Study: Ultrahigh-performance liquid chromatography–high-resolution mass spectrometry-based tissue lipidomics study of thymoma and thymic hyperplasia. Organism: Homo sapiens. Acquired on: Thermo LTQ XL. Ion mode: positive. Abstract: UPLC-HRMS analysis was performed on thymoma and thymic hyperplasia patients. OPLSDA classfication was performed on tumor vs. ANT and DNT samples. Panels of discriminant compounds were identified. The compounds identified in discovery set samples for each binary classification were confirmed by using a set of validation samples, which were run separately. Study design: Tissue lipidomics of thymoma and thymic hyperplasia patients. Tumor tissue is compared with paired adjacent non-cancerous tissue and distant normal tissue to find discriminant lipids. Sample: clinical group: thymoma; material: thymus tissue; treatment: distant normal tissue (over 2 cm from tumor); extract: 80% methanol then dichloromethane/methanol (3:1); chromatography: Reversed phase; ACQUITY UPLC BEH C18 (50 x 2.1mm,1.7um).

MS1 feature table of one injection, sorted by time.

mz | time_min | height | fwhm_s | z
606.508 | 6.72 | 5.0e3 | 21 | -
759.613 | 6.73 | 4.2e4 | 6 | 1
836.542 | 6.73 | 3.8e4 | 13 | -
784.622 | 6.73 | 2.7e4 | 7 | 1
384.337 | 6.73 | 1.5e4 | 28 | -
690.506 | 6.73 | 1.0e4 | 7 | -
721.557 | 6.73 | 8.4e3 | 9 | -
783.618 | 6.73 | 6.2e3 | 7 | -
192.856 | 6.73 | 4.5e3 | 7 | -
412.271 | 6.73 | 4.2e3 | 8 | -
196.149 | 6.75 | 8.1e3 | 14 | -
783.542 | 6.75 | 7.6e3 | 8 | -
315.583 | 6.75 | 6.4e3 | 6 | -
756.559 | 6.75 | 5.5e3 | 14 | -
791.050 | 6.75 | 5.4e3 | 13 | -
838.548 | 6.75 | 5.4e3 | 19 | -
241.619 | 6.75 | 4.8e3 | 20 | -
822.537 | 6.75 | 4.6e3 | 10 | -
198.209 | 6.76 | 2.0e4 | 24 | -
200.074 | 6.76 | 1.3e4 | 12 | -
338.333 | 6.76 | 1.1e4 | 19 | -
198.130 | 6.76 | 4.5e3 | 6 | -
758.697 | 6.78 | 1.1e4 | 8 | -
800.287 | 6.78 | 7.8e3 | 11 | -
968.542 | 6.78 | 6.3e3 | 7 | -
758.625 | 6.80 | 2.1e4 | 18 | -
384.324 | 6.80 | 6.0e3 | 32 | -
411.770 | 6.80 | 5.8e3 | 13 | -
808.610 | 6.80 | 5.2e3 | 5 | -
790.670 | 6.80 | 5.1e3 | 76 | -
900.553 | 6.80 | 4.8e3 | 10 | -
808.556 | 6.80 | 4.5e3 | 10 | -
784.538 | 6.81 | 1.2e4 | 13 | -
854.573 | 6.81 | 8.8e3 | 12 | 1
443.419 | 6.81 | 4.8e3 | 10 | -
299.306 | 6.81 | 4.0e3 | 12 | -
784.667 | 6.83 | 8.3e3 | 10 | -
784.485 | 6.83 | 5.1e3 | 8 | -
522.596 | 6.84 | 1.6e4 | 9 | 1
785.633 | 6.84 | 8.8e3 | 12 | -
788.518 | 6.84 | 5.4e3 | 10 | -
125.071 | 6.84 | 4.0e3 | 12 | -
256.176 | 6.86 | 5.7e3 | 14 | -
769.694 | 6.86 | 5.2e3 | 17 | -
727.573 | 6.86 | 4.8e3 | 9 | -
676.679 | 6.86 | 4.2e3 | 62 | -
932.622 | 6.89 | 4.3e3 | 13 | -
818.604 | 6.91 | 3.3e4 | 11 | 1
431.411 | 6.91 | 2.1e4 | 80 | -
660.555 | 6.91 | 1.3e4 | 9 | 1
887.564 | 6.91 | 6.5e3 | 15 | -
236.113 | 6.91 | 5.4e3 | 86 | -
434.324 | 6.91 | 3.9e3 | 8 | -
637.480 | 6.91 | 3.8e3 | 11 | -
100.512 | 6.92 | 4.4e4 | 10 | -
100.623 | 6.92 | 1.6e4 | 6 | -
957.524 | 6.92 | 6.5e3 | 11 | -
428.384 | 6.92 | 5.8e3 | 13 | -
732.574 | 6.92 | 4.7e3 | 13 | -
931.609 | 6.92 | 3.9e3 | 11 | -
690.542 | 6.94 | 1.2e4 | 14 | 1
909.544 | 6.94 | 8.4e3 | 11 | 1
627.533 | 6.94 | 5.1e3 | 11 | -
758.546 | 6.95 | 4.9e4 | 5 | -
102.129 | 6.95 | 7.8e3 | 10 | -
506.491 | 6.95 | 5.5e3 | 6 | -
820.611 | 6.95 | 5.2e3 | 11 | -
237.112 | 6.95 | 5.1e3 | 20 | -
904.629 | 6.95 | 4.7e3 | 8 | -
808.622 | 6.95 | 4.4e3 | 5 | -
758.480 | 6.97 | 8.1e3 | 11 | -
423.308 | 6.97 | 5.3e3 | 4 | -
141.113 | 6.97 | 4.5e3 | 11 | -
758.774 | 6.97 | 4.4e3 | 8 | -
758.526 | 6.99 | 1.9e4 | 10 | 1
758.505 | 6.99 | 1.4e4 | 16 | -
758.682 | 6.99 | 8.5e3 | 17 | -
930.605 | 6.99 | 6.4e3 | 11 | -
770.507 | 6.99 | 6.3e3 | 8 | -
758.715 | 6.99 | 6.3e3 | 10 | -
116.107 | 6.99 | 4.9e3 | 47 | -
174.128 | 6.99 | 4.6e3 | 48 | -
796.583 | 7.00 | 2.1e4 | 12 | -
384.324 | 7.00 | 6.1e3 | 16 | -
569.560 | 7.00 | 5.0e3 | 12 | -
429.392 | 7.02 | 1.0e4 | 32 | -
116.081 | 7.02 | 5.9e3 | 31 | -
682.486 | 7.02 | 4.7e3 | 16 | -
759.489 | 7.02 | 4.6e3 | 8 | -
157.133 | 7.02 | 4.3e3 | 20 | -
846.540 | 7.02 | 4.1e3 | 19 | -
808.556 | 7.02 | 3.8e3 | 8 | -
860.614 | 7.03 | 2.5e4 | 12 | 1
384.337 | 7.03 | 1.8e4 | 19 | 1
758.527 | 7.03 | 1.5e4 | 11 | -
384.368 | 7.03 | 7.5e3 | 25 | -
384.371 | 7.03 | 6.0e3 | 23 | -
760.545 | 7.03 | 5.7e3 | 10 | -
429.368 | 7.03 | 5.4e3 | 26 | -
758.416 | 7.03 | 5.3e3 | 12 | -
808.616 | 7.03 | 4.3e3 | 8 | -
758.458 | 7.03 | 3.9e3 | 15 | -
793.556 | 7.05 | 1.1e4 | 15 | 1
429.415 | 7.05 | 1.0e4 | 23 | -
180.102 | 7.05 | 4.9e3 | 21 | -
339.335 | 7.05 | 4.1e3 | 25 | -
766.611 | 7.07 | 6.7e3 | 8 | -
368.425 | 7.07 | 5.0e3 | 72 | -
338.323 | 7.07 | 4.0e3 | 11 | -
877.904 | 7.08 | 1.2e4 | 11 | 1
703.593 | 7.08 | 6.1e3 | 17 | -
942.525 | 7.08 | 4.5e3 | 10 | -
445.400 | 7.08 | 3.9e3 | 15 | -
784.644 | 7.10 | 1.1e4 | 10 | 1
886.578 | 7.10 | 7.2e3 | 12 | -
429.536 | 7.10 | 6.2e3 | 20 | -
788.555 | 7.10 | 5.1e3 | 10 | -
784.708 | 7.10 | 4.4e3 | 11 | -
822.539 | 7.10 | 4.0e3 | 24 | -
618.531 | 7.10 | 3.8e3 | 20 | -
784.554 | 7.11 | 2.2e4 | 19 | 1
792.552 | 7.11 | 2.0e4 | 22 | -
200.077 | 7.11 | 1.1e4 | 16 | -
784.523 | 7.11 | 1.0e4 | 7 | -
759.516 | 7.11 | 5.5e3 | 8 | -
411.769 | 7.11 | 4.4e3 | 14 | -
784.627 | 7.13 | 2.3e4 | 8 | 1
785.553 | 7.13 | 1.1e4 | 11 | -
759.613 | 7.13 | 7.9e3 | 8 | -
784.655 | 7.13 | 7.8e3 | 20 | -
784.666 | 7.13 | 7.6e3 | 8 | -
784.482 | 7.13 | 7.1e3 | 5 | -
338.333 | 7.13 | 7.0e3 | 14 | -
784.698 | 7.13 | 6.1e3 | 10 | -
784.496 | 7.13 | 6.1e3 | 10 | -
784.682 | 7.13 | 5.7e3 | 13 | -
785.512 | 7.13 | 5.6e3 | 8 | -
781.637 | 7.13 | 4.5e3 | 21 | -
575.481 | 7.13 | 3.8e3 | 13 | -
716.557 | 7.15 | 2.6e4 | 11 | -
900.553 | 7.15 | 5.4e3 | 20 | -
305.303 | 7.15 | 5.2e3 | 24 | -
887.584 | 7.15 | 5.0e3 | 11 | -
218.061 | 7.15 | 4.0e3 | 35 | -
191.086 | 7.15 | 3.9e3 | 59 | -
384.366 | 7.15 | 3.9e3 | 6 | -
198.209 | 7.16 | 1.5e4 | 10 | -
762.527 | 7.16 | 1.2e4 | 14 | 1
338.327 | 7.16 | 9.3e3 | 19 | -
138.091 | 7.16 | 5.7e3 | 39 | -
194.060 | 7.16 | 5.1e3 | 34 | -
151.061 | 7.16 | 4.6e3 | 44 | -
789.667 | 7.18 | 1.4e4 | 11 | -
786.562 | 7.18 | 4.0e3 | 7 | -
180.081 | 7.18 | 3.9e3 | 23 | -
682.539 | 7.18 | 3.9e3 | 8 | -
968.539 | 7.18 | 3.8e3 | 9 | -
812.542 | 7.19 | 5.4e4 | 15 | 1
784.563 | 7.19 | 2.9e4 | 13 | -
784.620 | 7.19 | 2.4e4 | 15 | 1
838.557 | 7.19 | 1.5e4 | 19 | 1
881.593 | 7.19 | 1.2e4 | 10 | 1
705.607 | 7.19 | 5.8e3 | 14 | -
912.596 | 7.19 | 4.2e3 | 10 | -
279.094 | 7.19 | 3.9e3 | 9 | -
200.080 | 7.21 | 9.0e3 | 5 | -
966.453 | 7.21 | 5.1e3 | 20 | -
810.640 | 7.21 | 4.7e3 | 12 | -
131.118 | 7.21 | 4.2e3 | 10 | -
768.689 | 7.23 | 1.4e4 | 40 | -
180.102 | 7.23 | 4.3e3 | 52 | -
880.589 | 7.24 | 2.3e4 | 12 | -
810.565 | 7.24 | 4.2e3 | 14 | -
813.608 | 7.26 | 9.1e3 | 15 | -
415.389 | 7.27 | 6.3e3 | 37 | -
134.987 | 7.27 | 5.9e3 | 49 | -
384.323 | 7.27 | 5.7e3 | 12 | -
152.070 | 7.27 | 5.6e3 | 12 | -
429.426 | 7.27 | 5.3e3 | 24 | -
384.935 | 7.27 | 4.4e3 | 54 | -
840.563 | 7.27 | 4.1e3 | 15 | -
785.522 | 7.27 | 3.8e3 | 8 | -
438.466 | 7.29 | 1.6e4 | 11 | 1
692.558 | 7.29 | 1.3e4 | 15 | 1
198.207 | 7.29 | 1.2e4 | 8 | -
200.074 | 7.29 | 9.7e3 | 5 | -
385.339 | 7.29 | 5.8e3 | 29 | -
171.067 | 7.29 | 3.9e3 | 25 | -
614.177 | 7.31 | 2.7e4 | 10 | 1
638.214 | 7.31 | 9.1e3 | 10 | 1
157.134 | 7.31 | 4.6e3 | 24 | -
284.295 | 7.31 | 3.9e3 | 10 | -
442.399 | 7.32 | 4.1e3 | 45 | -
822.598 | 7.34 | 8.5e3 | 16 | 1
238.095 | 7.34 | 8.2e3 | 48 | -
275.212 | 7.34 | 5.9e3 | 16 | -
785.626 | 7.34 | 5.0e3 | 13 | -
485.467 | 7.34 | 4.6e3 | 25 | -
172.153 | 7.34 | 4.2e3 | 49 | -
103.123 | 7.36 | 2.8e4 | 73 | -
610.213 | 7.36 | 9.2e3 | 12 | -
611.170 | 7.36 | 8.5e3 | 8 | 1
109.076 | 7.36 | 7.1e3 | 19 | -
458.439 | 7.37 | 4.9e3 | 75 | -
615.184 | 7.37 | 3.9e3 | 12 | -
436.341 | 7.39 | 2.4e4 | 35 | 1
568.565 | 7.39 | 1.7e4 | 8 | 1
111.091 | 7.39 | 1.6e4 | 28 | -
198.203 | 7.39 | 1.2e4 | 7 | -
339.334 | 7.39 | 5.0e3 | 19 | -
452.383 | 7.39 | 4.8e3 | 26 | -
800.557 | 7.39 | 4.8e3 | 19 | -
886.630 | 7.41 | 1.6e4 | 13 | 1
556.493 | 7.44 | 5.6e3 | 16 | -
768.626 | 7.44 | 4.7e3 | 22 | -
488.394 | 7.44 | 4.0e3 | 17 | -
429.545 | 7.45 | 4.5e3 | 7 | -
431.384 | 7.45 | 4.0e3 | 26 | -
743.600 | 7.49 | 7.2e3 | 8 | -
384.323 | 7.50 | 7.1e3 | 25 | -
385.342 | 7.50 | 4.0e3 | 8 | -
275.278 | 7.52 | 4.7e3 | 11 | -
175.163 | 7.52 | 4.2e3 | 26 | -
764.556 | 7.54 | 5.0e3 | 12 | -
769.570 | 7.55 | 5.5e3 | 7 | -
401.373 | 7.55 | 5.3e3 | 33 | -
719.578 | 7.57 | 8.9e3 | 28 | -
780.632 | 7.57 | 7.2e3 | 24 | 1
384.367 | 7.57 | 4.2e3 | 10 | -
338.318 | 7.57 | 4.1e3 | 19 | -
443.395 | 7.59 | 1.5e4 | 86 | -
522.523 | 7.59 | 9.3e3 | 10 | -
457.399 | 7.59 | 6.2e3 | 71 | -
790.563 | 7.59 | 4.6e3 | 5 | -
422.303 | 7.60 | 4.6e4 | 82 | 1
744.544 | 7.60 | 1.2e4 | 16 | -
706.516 | 7.60 | 5.1e3 | 13 | -
428.384 | 7.60 | 4.6e3 | 55 | -
746.508 | 7.62 | 2.4e4 | 12 | -
429.367 | 7.62 | 6.4e3 | 20 | -
775.595 | 7.62 | 5.1e3 | 11 | -
601.500 | 7.62 | 4.3e3 | 5 | -
792.552 | 7.63 | 2.0e4 | 16 | 1
718.574 | 7.63 | 1.5e4 | 34 | -
429.393 | 7.63 | 1.4e4 | 21 | -
200.078 | 7.63 | 9.8e3 | 24 | -
840.494 | 7.63 | 7.7e3 | 11 | 1
383.335 | 7.63 | 4.4e3 | 40 | -
812.501 | 7.63 | 4.2e3 | 12 | -
338.335 | 7.65 | 6.7e3 | 8 | -
794.573 | 7.65 | 5.5e3 | 13 | -
758.608 | 7.65 | 4.6e3 | 10 | -
724.556 | 7.67 | 3.5e4 | 10 | 1
724.500 | 7.67 | 3.3e4 | 6 | 1
724.508 | 7.67 | 3.0e4 | 10 | 1
384.356 | 7.67 | 2.9e4 | 9 | 1
767.686 | 7.67 | 2.6e4 | 76 | -
384.336 | 7.67 | 2.5e4 | 7 | 1
725.557 | 7.67 | 1.7e4 | 8 | -
429.419 | 7.67 | 1.3e4 | 27 | -
750.524 | 7.67 | 1.2e4 | 8 | -
747.513 | 7.67 | 1.1e4 | 12 | -
750.571 | 7.67 | 1.1e4 | 11 | 1
674.511 | 7.67 | 9.6e3 | 12 | 1
810.579 | 7.67 | 9.5e3 | 7 | -
750.512 | 7.67 | 9.4e3 | 10 | 1
810.633 | 7.67 | 7.3e3 | 15 | 1
810.568 | 7.67 | 7.2e3 | 13 | -
724.593 | 7.67 | 7.1e3 | 13 | -
758.543 | 7.67 | 6.6e3 | 11 | -
724.459 | 7.67 | 6.0e3 | 13 | 1
724.610 | 7.67 | 6.0e3 | 7 | -
181.134 | 7.67 | 6.0e3 | 12 | -
928.468 | 7.67 | 5.1e3 | 12 | -
808.477 | 7.67 | 4.7e3 | 14 | -
445.399 | 7.67 | 4.6e3 | 11 | -
773.527 | 7.67 | 4.4e3 | 14 | -
854.548 | 7.67 | 3.9e3 | 8 | -
198.206 | 7.68 | 1.4e4 | 30 | -
724.488 | 7.68 | 8.7e3 | 9 | 1
724.469 | 7.68 | 8.1e3 | 8 | 1
384.370 | 7.68 | 7.0e3 | 18 | -
429.540 | 7.68 | 6.3e3 | 11 | -
762.541 | 7.68 | 5.3e3 | 15 | -
728.540 | 7.68 | 4.2e3 | 11 | -
384.381 | 7.68 | 4.1e3 | 17 | -
792.502 | 7.68 | 4.0e3 | 10 | -
429.377 | 7.68 | 4.0e3 | 34 | -
780.589 | 7.70 | 1.0e4 | 14 | -
520.580 | 7.70 | 6.9e3 | 28 | 1
384.373 | 7.70 | 5.4e3 | 29 | -
508.580 | 7.70 | 4.7e3 | 16 | -
618.536 | 7.70 | 3.9e3 | 11 | -
426.321 | 7.70 | 3.8e3 | 13 | -
904.590 | 7.71 | 5.3e4 | 38 | -
820.619 | 7.71 | 2.0e4 | 25 | 1
384.360 | 7.71 | 2.0e4 | 40 | 1
384.337 | 7.71 | 1.8e4 | 17 | -
429.420 | 7.71 | 1.1e4 | 24 | -
200.075 | 7.71 | 9.6e3 | 12 | -
102.129 | 7.71 | 9.4e3 | 16 | -
538.519 | 7.71 | 8.9e3 | 10 | 1
614.182 | 7.71 | 7.7e3 | 5 | -
759.594 | 7.71 | 6.4e3 | 13 | -
966.462 | 7.71 | 4.9e3 | 22 | -
434.324 | 7.71 | 4.4e3 | 40 | -
768.554 | 7.73 | 4.7e4 | 13 | 1
906.607 | 7.73 | 2.1e4 | 13 | 1
724.570 | 7.73 | 8.9e3 | 16 | -
820.635 | 7.73 | 7.1e3 | 18 | -
721.645 | 7.73 | 5.1e3 | 17 | -
755.541 | 7.75 | 9.4e3 | 12 | -
166.086 | 7.75 | 4.5e3 | 38 | -
708.479 | 7.76 | 5.4e3 | 14 | -
751.582 | 7.76 | 4.2e3 | 7 | -
769.691 | 7.76 | 4.1e3 | 27 | -
781.592 | 7.78 | 6.2e3 | 13 | -
473.394 | 7.78 | 5.7e3 | 19 | -
754.536 | 7.79 | 1.8e4 | 11 | -
685.434 | 7.79 | 1.6e4 | 11 | 1
100.112 | 7.79 | 6.4e3 | 8 | -
607.377 | 7.79 | 6.2e3 | 16 | -
750.584 | 7.79 | 5.5e3 | 14 | -
123.091 | 7.79 | 3.9e3 | 21 | -
1046.793 | 7.81 | 5.0e4 | 11 | 1
582.508 | 7.81 | 3.5e4 | 10 | 1
764.572 | 7.81 | 2.1e4 | 11 | 1
736.542 | 7.81 | 2.1e4 | 11 | 1
1000.785 | 7.81 | 1.2e4 | 14 | 1
610.539 | 7.81 | 1.1e4 | 9 | 1
1091.849 | 7.81 | 9.0e3 | 9 | 1
551.304 | 7.81 | 7.0e3 | 11 | -
1068.773 | 7.81 | 6.8e3 | 10 | 1
750.515 | 7.81 | 6.7e3 | 9 | -
443.420 | 7.81 | 6.3e3 | 58 | -
608.381 | 7.81 | 5.8e3 | 9 | -
338.321 | 7.81 | 5.2e3 | 5 | -
125.071 | 7.81 | 4.4e3 | 35 | -
834.493 | 7.81 | 3.8e3 | 10 | -
701.409 | 7.83 | 1.6e4 | 10 | 1
731.490 | 7.83 | 9.2e3 | 12 | 1
722.526 | 7.83 | 7.2e3 | 7 | 1
658.540 | 7.83 | 5.9e3 | 12 | -
851.549 | 7.83 | 4.7e3 | 15 | -
522.595 | 7.83 | 4.3e3 | 21 | -
747.596 | 7.83 | 4.2e3 | 13 | -
495.230 | 7.84 | 4.4e3 | 15 | -
694.495 | 7.84 | 4.2e3 | 12 | -
427.389 | 7.86 | 1.3e4 | 55 | -
151.035 | 7.86 | 1.1e4 | 10 | -
767.550 | 7.86 | 5.9e3 | 8 | -
384.364 | 7.86 | 5.4e3 | 9 | -
168.123 | 7.86 | 4.8e3 | 13 | -
775.550 | 7.86 | 4.5e3 | 11 | -
138.091 | 7.86 | 4.4e3 | 19 | -
104.107 | 7.88 | 1.8e4 | 18 | -
852.551 | 7.88 | 5.0e3 | 9 | -
388.393 | 7.88 | 4.8e3 | 25 | -
442.399 | 7.88 | 3.8e3 | 16 | -
457.435 | 7.91 | 1.9e4 | 17 | -
429.416 | 7.91 | 1.1e4 | 12 | -
744.560 | 7.91 | 4.6e3 | 11 | -
401.410 | 7.91 | 4.5e3 | 79 | -
429.380 | 7.91 | 4.0e3 | 8 | -
719.605 | 7.93 | 7.2e3 | 16 | 1
142.026 | 7.93 | 5.6e3 | 20 | -
195.123 | 7.93 | 5.5e3 | 61 | -
172.153 | 7.93 | 4.7e3 | 16 | -
724.510 | 7.93 | 4.6e3 | 11 | -
115.123 | 7.94 | 1.1e4 | 14 | -
200.082 | 7.94 | 7.8e3 | 9 | -
172.064 | 7.94 | 4.3e3 | 73 | -
205.086 | 7.96 | 4.5e3 | 20 | -
236.113 | 7.96 | 4.4e3 | 9 | -
100.075 | 7.96 | 4.1e3 | 36 | -
636.555 | 7.97 | 7.0e3 | 8 | 1
788.558 | 7.97 | 5.3e3 | 7 | -
794.570 | 7.97 | 4.6e3 | 11 | -
776.558 | 8.01 | 5.7e4 | 17 | 1
608.524 | 8.01 | 3.6e4 | 11 | 1
538.544 | 8.01 | 1.5e4 | 8 | 1
726.613 | 8.01 | 4.9e3 | 8 | -
770.587 | 8.02 | 6.2e3 | 10 | -
618.516 | 8.02 | 4.6e3 | 9 | -
597.568 | 8.02 | 4.1e3 | 9 | -
921.858 | 8.04 | 4.6e4 | 9 | 1
762.541 | 8.04 | 1.4e4 | 9 | 1
200.076 | 8.04 | 1.1e4 | 4 | -
539.537 | 8.04 | 7.1e3 | 9 | -
700.563 | 8.04 | 5.7e3 | 11 | -
704.557 | 8.04 | 5.1e3 | 10 | -
1121.090 | 8.04 | 4.8e3 | 5 | -
552.306 | 8.04 | 3.9e3 | 20 | -
1098.011 | 8.05 | 3.5e4 | 8 | 1
734.495 | 8.05 | 2.7e4 | 13 | 1
752.559 | 8.05 | 2.5e4 | 8 | 1
838.557 | 8.05 | 1.7e4 | 14 | -
744.605 | 8.05 | 1.4e4 | 9 | -
585.582 | 8.05 | 8.8e3 | 10 | -
495.231 | 8.05 | 4.9e3 | 13 | -
